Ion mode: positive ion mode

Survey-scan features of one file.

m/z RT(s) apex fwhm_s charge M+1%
454.412 928 1.6e1 10 - -
500.470 928 1.6e1 4 - -
594.549 929 5.2e1 2 - -
616.525 929 4.4e1 9 - -
508.453 929 4.2e1 4 - -
672.592 929 2.5e1 6 - -
583.560 929 2.0e1 6 - -
480.416 929 1.9e1 6 - -
632.564 929 5.1e1 10 - -
927.159 929 2.4e1 4 - -
470.436 929 2.4e1 4 - -
663.598 929 2.1e1 4 - -
731.360 929 2.0e1 5 - -
601.521 929 1.6e1 5 - -
602.527 930 4.9e1 5 - -
662.604 930 4.1e1 11 - -
619.550 930 3.3e1 4 - -
688.626 930 3.2e1 5 - -
158.965 930 2.0e1 3 - -
113.518 930 1.7e1 6 - -
441.289 931 8.0e1 4 - -
427.274 931 2.9e1 5 - -
110.025 931 1.8e1 8 - -
644.574 931 3.9e1 6 - -
595.546 931 3.6e1 5 - -
563.488 931 3.4e1 14 - -
623.573 931 3.3e1 7 - -
652.625 931 3.1e1 7 - -
572.475 931 3.1e1 8 - -
661.581 931 2.3e1 12 - -
654.545 931 1.9e1 5 - -
742.651 931 1.5e1 5 - -
182.960 932 6.1e1 3 - -
540.504 932 5.8e1 16 - -
593.526 932 4.3e1 3 - -
496.454 932 4.2e1 4 - -
512.469 932 3.1e1 5 - -
591.513 932 2.4e1 4 - -
528.516 932 2.3e1 5 - -
542.524 932 2.1e1 6 - -
103.963 932 1.8e1 8 - -
522.463 932 5.7e1 17 - -
524.478 932 5.5e1 7 - -
526.495 932 5.1e1 16 - -
546.468 932 3.4e1 6 - -
586.496 932 3.1e1 9 - -
684.588 932 2.5e1 9 - -
575.507 932 1.9e1 5 - -
712.610 932 1.6e1 3 - -
490.399 932 1.5e1 4 - -
553.226 932 1.4e1 6 - -
624.589 933 5.7e1 6 - -
634.580 933 5.2e1 3 - -
138.977 933 2.6e1 6 - -
582.548 933 5.6e1 3 - -
646.567 933 4.4e1 9 - -
630.556 933 3.9e1 4 - -
577.510 933 3.5e1 5 - -
732.658 933 1.6e1 4 - -
694.669 933 1.5e1 4 - -
618.552 934 5.6e1 7 - -
186.976 934 5.0e1 14 - -
674.605 934 3.7e1 9 - -
621.567 934 3.2e1 4 - -
651.602 934 2.5e1 4 - -
561.476 934 2.5e1 8 - -
100.962 934 1.7e1 4 - -
927.191 934 1.5e1 4 - -
226.946 934 1.3e1 3 - -
594.555 934 5.9e1 5 - -
593.229 934 5.8e1 5 - -
604.531 934 5.7e1 7 - -
574.483 934 4.6e1 7 - -
573.457 934 2.8e1 4 - -
687.598 934 2.2e1 8 - -
629.516 934 1.7e1 4 - -
149.028 934 1.3e1 4 - -
562.491 935 5.7e1 5 - -
672.598 935 3.8e1 4 - -
549.468 935 3.2e1 5 - -
594.242 935 2.5e1 5 - -
661.400 935 2.1e1 3 - -
536.485 935 6.5e1 9 - -
588.514 935 5.2e1 2 - -
555.531 935 2.8e1 4 - -
665.368 935 2.3e1 4 - -
700.610 935 2.0e1 7 - -
483.433 935 1.5e1 4 - -
641.539 935 1.4e1 4 - -
580.535 936 8.1e1 10 - -
243.877 936 6.5e1 6 - -
633.362 936 4.9e1 2 - -
609.562 936 3.8e1 5 - -
537.476 936 2.9e1 10 - -
245.871 936 2.8e1 4 - -
620.567 936 6.5e1 7 - -
576.513 936 6.4e1 5 - -
636.596 936 5.9e1 5 - -
540.513 936 5.6e1 5 - -
616.365 936 4.2e1 3 - -
